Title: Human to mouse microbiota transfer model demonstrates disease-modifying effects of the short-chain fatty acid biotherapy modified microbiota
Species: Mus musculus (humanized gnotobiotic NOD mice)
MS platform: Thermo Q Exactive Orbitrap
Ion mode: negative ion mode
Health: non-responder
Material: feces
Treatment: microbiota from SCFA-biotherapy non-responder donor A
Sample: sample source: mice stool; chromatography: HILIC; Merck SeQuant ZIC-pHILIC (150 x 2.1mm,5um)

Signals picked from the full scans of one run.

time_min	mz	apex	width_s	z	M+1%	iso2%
10.04	89.024	6.0e6	20	-	-	-
10.06	251.077	3.6e6	25	-	-	-
10.13	332.077	3.7e6	18	1	20	-
10.18	135.031	7.0e6	15	1	6	-
10.27	226.083	3.0e6	16	1	10	-
10.28	249.061	2.8e6	18	-	-	-
10.30	211.028	1.7e7	27	-	-	-
10.30	239.067	3.8e6	16	-	-	-
10.34	259.082	4.6e6	30	1	12	-
10.34	172.007	3.7e6	14	1	9	6
10.36	305.088	3.4e6	126	-	-	-
10.37	225.007	6.3e7	33	1	7	4
10.39	297.109	4.0e6	25	1	15	-
10.42	270.098	5.9e6	28	1	12	-
10.45	128.035	5.4e6	25	-	-	-
10.47	133.050	3.7e6	25	-	-	-
10.47	283.094	3.1e6	19	1	14	-
10.51	364.151	2.8e6	15	1	20	-
10.53	130.087	2.7e7	15	1	6	-
10.53	202.072	6.3e6	34	-	-	-
10.54	323.098	2.0e7	20	1	14	3
10.54	252.099	4.9e6	17	1	10	-
10.54	137.104	4.8e6	15	-	-	-
10.54	184.061	4.1e6	20	-	-	-
10.56	152.002	3.2e6	15	-	-	-
10.63	139.051	1.3e7	14	1	7	-
10.63	238.072	2.8e6	18	-	-	-
10.66	100.985	4.4e6	85	-	-	-
10.66	237.061	3.0e6	15	-	-	-
10.68	331.118	3.3e6	17	-	-	-
10.69	277.092	6.9e6	68	1	13	-
10.75	269.043	3.4e6	16	-	-	-
10.77	206.062	3.8e6	13	-	-	-
10.78	228.027	1.4e7	16	1	9	-
10.78	206.066	4.1e6	15	-	-	-
10.78	206.014	3.0e6	16	-	-	-
10.80	413.098	8.4e6	11	1	23	-
10.80	187.097	6.5e6	31	-	-	-
10.80	139.040	4.7e6	19	1	11	-
10.81	206.045	5.5e8	15	1	11	1
10.81	227.023	4.4e7	25	-	-	-
10.81	163.061	3.4e7	27	1	7	-
10.81	162.056	2.1e7	17	-	-	-
10.81	370.113	4.6e6	15	1	17	-
10.81	242.022	3.2e6	15	-	-	-
10.84	267.073	3.5e7	15	1	11	-
10.84	191.002	1.7e7	15	1	7	6
10.84	245.048	4.5e6	16	1	13	8
10.84	282.029	2.8e6	14	-	-	-
10.86	269.066	1.7e7	19	-	-	-
10.86	152.031	1.2e7	16	2	16	-
10.86	266.089	4.7e6	17	-	-	-
10.87	305.070	2.4e7	16	1	15	5
10.87	135.031	5.9e6	15	1	6	-
10.93	305.125	4.7e6	16	-	-	-
10.95	226.035	7.9e6	35	1	8	-
10.95	217.108	5.5e6	14	1	11	-
11.00	231.051	4.4e6	22	1	11	-
11.03	286.093	9.7e6	30	1	13	-
11.03	241.108	8.4e6	15	1	15	-
11.07	159.077	4.7e6	15	-	-	-
11.10	203.056	7.3e6	20	1	9	-
11.12	214.072	6.4e6	26	1	9	-
11.13	174.077	3.3e6	14	1	7	-
11.15	229.071	1.2e7	24	1	12	2
11.15	119.035	6.2e6	24	1	5	-
11.16	137.035	2.9e6	21	1	8	-
11.18	177.040	5.9e6	19	1	7	-
11.18	149.072	5.1e6	18	1	11	-
11.19	287.125	7.5e6	19	1	15	3
11.21	139.007	1.2e7	14	1	3	5
11.25	247.118	6.0e6	15	1	12	-
11.25	157.050	2.8e6	23	-	-	-
11.27	187.097	6.7e6	14	1	12	-
11.30	158.046	2.1e7	24	1	6	1
11.31	253.093	2.8e6	18	-	-	-
11.33	289.093	8.1e6	21	-	-	-
11.33	272.077	4.4e6	29	1	12	-
11.34	179.056	9.1e6	35	1	7	-
11.34	148.044	5.3e6	15	-	-	-
11.50	217.071	6.6e6	23	1	11	3
11.51	221.066	4.3e6	29	-	-	-
11.56	203.083	2.8e6	19	-	-	-
11.59	124.991	5.3e6	13	-	-	-
11.60	173.057	2.8e6	22	-	-	-
11.65	253.035	3.0e6	16	1	14	-
11.68	215.056	4.4e6	18	1	10	-
11.69	205.071	6.0e6	34	1	9	-
11.74	182.046	6.5e6	18	1	9	-
11.75	267.072	2.9e6	17	-	-	-
11.82	151.026	3.4e6	14	1	6	-
11.82	274.141	3.0e6	17	1	13	-
11.82	318.083	2.7e6	21	-	-	-
11.88	177.040	3.1e6	26	-	-	-
11.95	214.072	3.5e6	17	1	14	-
11.95	317.081	3.1e6	16	-	-	-
11.95	121.050	2.7e6	14	-	-	-
11.97	187.036	2.8e6	15	1	8	-
11.98	181.050	5.0e7	15	1	10	1
11.98	137.061	3.8e7	16	1	9	-
12.01	203.032	3.8e6	16	-	-	-
12.13	255.135	9.4e6	15	1	15	2
12.13	203.067	3.1e6	26	1	8	-
12.15	301.104	5.4e6	28	-	-	-
12.19	149.045	7.9e7	21	1	6	1
12.22	197.012	1.3e7	15	-	-	-
12.24	387.059	2.4e7	53	1	15	6
12.25	294.084	7.7e6	19	1	13	-
12.30	275.077	2.8e6	20	-	-	-
12.32	215.056	3.5e6	19	1	9	-
12.33	105.019	8.7e6	17	1	4	-
12.36	116.071	1.4e7	16	1	6	-
12.38	128.035	3.4e6	35	-	-	-
12.39	254.067	1.2e7	33	-	-	-
12.42	263.056	4.0e6	17	1	19	-
12.44	200.056	5.6e6	25	-	-	-
12.45	290.088	1.2e8	44	1	13	-
12.60	227.023	5.5e7	17	1	7	4
12.60	292.104	2.1e7	26	-	-	-
12.62	367.124	7.9e6	31	1	16	4
12.62	222.039	7.7e6	28	1	12	-
12.65	293.107	2.9e6	23	1	21	-
12.66	114.056	1.6e7	15	1	6	-
12.66	426.126	6.8e6	24	1	21	-
12.66	359.157	4.9e6	22	-	-	-
12.68	271.130	4.6e6	17	-	-	-
12.76	178.072	2.7e6	15	1	8	-
12.79	172.061	5.7e6	31	-	-	-
12.82	135.030	1.3e7	23	-	-	-
12.83	129.019	4.5e6	25	1	6	-
12.85	205.035	1.3e7	15	1	8	2
12.85	100.985	1.0e7	152	-	-	-
12.85	144.975	4.6e6	148	-	-	-
12.85	122.967	3.4e6	106	-	-	-
12.86	262.093	3.7e6	39	-	-	-
12.86	184.968	2.8e6	107	-	-	-
12.91	188.939	2.9e6	96	-	-	-
12.94	326.099	3.7e6	17	1	15	-
13.01	180.066	1.3e7	18	1	13	-
13.03	321.049	3.1e6	15	1	13	-
13.06	225.007	3.6e6	19	-	-	-
13.10	274.104	5.2e6	27	1	13	-
13.13	179.056	1.6e7	26	1	6	1
13.18	389.076	3.5e6	21	1	16	7
13.30	165.040	3.2e7	37	1	6	1
13.33	313.140	4.3e6	17	1	16	-
13.39	426.126	5.0e6	25	1	20	-
13.42	308.098	4.1e6	26	1	14	-
13.42	247.082	3.7e6	24	1	8	-
13.50	323.098	4.6e6	127	-	-	-
13.59	275.125	5.6e6	20	1	14	3
13.61	340.151	7.6e6	18	1	18	2
13.70	174.041	7.7e6	18	1	7	-
13.71	182.997	4.1e6	15	1	5	5
13.77	138.019	9.0e6	32	1	7	-
13.93	154.062	5.7e6	16	1	8	-
13.94	305.135	3.5e6	17	1	16	-
14.08	254.067	1.7e7	29	1	12	2
14.08	305.087	7.9e6	33	-	-	-
14.23	289.140	5.7e6	16	1	14	2
14.40	196.028	1.0e7	24	-	-	-
14.41	299.136	2.9e6	19	1	13	4
14.41	341.108	2.7e6	65	1	14	5
14.43	130.051	4.4e6	16	1	7	-
14.44	257.066	1.5e7	28	1	12	-
14.44	188.056	9.9e6	17	1	9	1
14.54	444.136	1.2e7	20	1	19	5
14.54	154.062	4.1e6	22	-	-	-
14.55	215.032	5.7e6	20	-	-	-
14.60	161.045	5.9e6	21	-	-	-
14.67	227.115	5.5e6	28	1	12	-
14.67	193.035	3.6e6	29	-	-	-
14.78	195.051	4.9e6	26	1	8	-
14.85	215.056	4.3e6	22	1	10	-
14.85	128.035	4.2e6	17	-	-	-
14.87	146.046	7.3e7	17	1	5	1
14.87	287.077	6.3e6	35	1	14	-
14.87	168.027	4.0e6	18	1	7	-
14.95	177.040	8.2e6	39	1	8	-
14.99	327.093	3.0e6	18	-	-	-
15.01	174.040	9.1e6	21	1	7	2
15.04	145.062	8.6e6	15	1	7	-
15.04	262.056	3.0e6	23	-	-	-
15.04	124.040	2.7e6	22	-	-	-
15.05	186.040	1.8e7	23	1	8	-
15.07	240.051	6.0e7	22	1	11	-
15.08	179.056	7.6e6	49	1	7	-
15.08	217.035	6.0e6	22	1	9	-
15.08	226.036	3.9e6	24	1	11	-
15.17	318.130	3.4e7	17	1	13	2
15.23	253.119	7.0e6	15	1	15	2
15.26	132.030	2.7e7	16	1	5	1
15.26	299.136	4.2e6	18	1	14	-
15.26	137.040	3.3e6	16	-	-	-
15.37	116.071	1.6e7	15	1	6	-
15.40	174.088	9.4e6	15	1	7	-
15.42	264.108	2.8e6	26	1	11	-
15.48	147.030	2.9e7	20	1	5	1
15.48	124.007	3.2e6	17	-	-	-
15.60	335.145	4.9e6	21	-	-	-
15.66	117.019	8.0e7	20	1	5	1
15.71	211.024	1.5e7	16	1	10	2
15.72	271.046	1.1e7	16	-	-	-
15.86	174.088	8.4e6	15	1	7	-
15.86	131.082	3.7e6	15	1	6	-
16.44	103.003	4.0e7	16	1	4	1
16.44	260.125	3.2e6	15	1	12	-
16.57	175.024	3.8e6	17	1	7	-
16.67	133.014	1.9e7	16	1	5	1
16.75	116.959	1.6e7	74	1	1	-
16.78	139.975	5.4e6	65	-	-	-
16.78	95.986	3.3e6	66	-	-	-
16.83	217.119	7.4e6	15	1	10	2
16.87	160.949	1.3e7	70	-	-	-
17.09	355.102	3.4e6	15	1	15	9
17.10	317.146	3.2e7	16	1	14	2
17.45	307.151	1.1e7	22	1	13	2
17.69	203.104	9.7e6	14	1	9	1
17.75	233.114	2.8e6	16	1	11	-
18.23	335.157	2.9e6	23	1	15	2
18.52	96.960	3.3e6	5	-	-	-
18.78	96.960	1.1e7	16	-	-	-
19.03	138.970	2.0e7	14	1	2	6
19.05	94.980	3.9e6	458	-	-	-
21.03	445.241	3.3e6	14	1	23	4
21.54	317.146	8.2e6	16	1	14	-
21.55	90.971	3.3e6	151	-	-	-
22.22	145.098	1.0e7	12	1	7	1
22.22	94.980	3.4e6	196	-	-	-
23.48	173.104	2.0e7	21	1	6	-
23.51	90.971	3.4e6	128	-	-	-
26.60	90.971	3.7e6	198	-	-	-
27.16	94.980	2.9e7	12	1	0	4
27.16	256.919	2.9e6	6	-	-	-
27.39	166.054	6.2e6	34	1	6	-
27.51	225.160	1.1e7	28	1	13	-
27.51	513.328	9.5e6	29	-	-	-
27.51	677.495	5.4e6	33	1	41	-
27.51	487.305	3.4e6	27	-	-	-
27.53	451.328	1.5e7	32	-	-	-
27.53	283.264	7.8e6	30	1	21	-
27.53	739.496	6.4e6	32	-	-	-
27.57	452.331	4.1e6	34	-	-	-
27.59	256.236	3.4e6	37	-	-	-
27.60	227.201	7.6e6	87	1	16	-
27.63	255.233	1.9e7	69	-	-	-
28.45	740.497	3.4e6	52	1	30	7
28.53	514.324	1.2e7	88	-	-	-
28.57	515.327	3.3e6	88	-	-	-
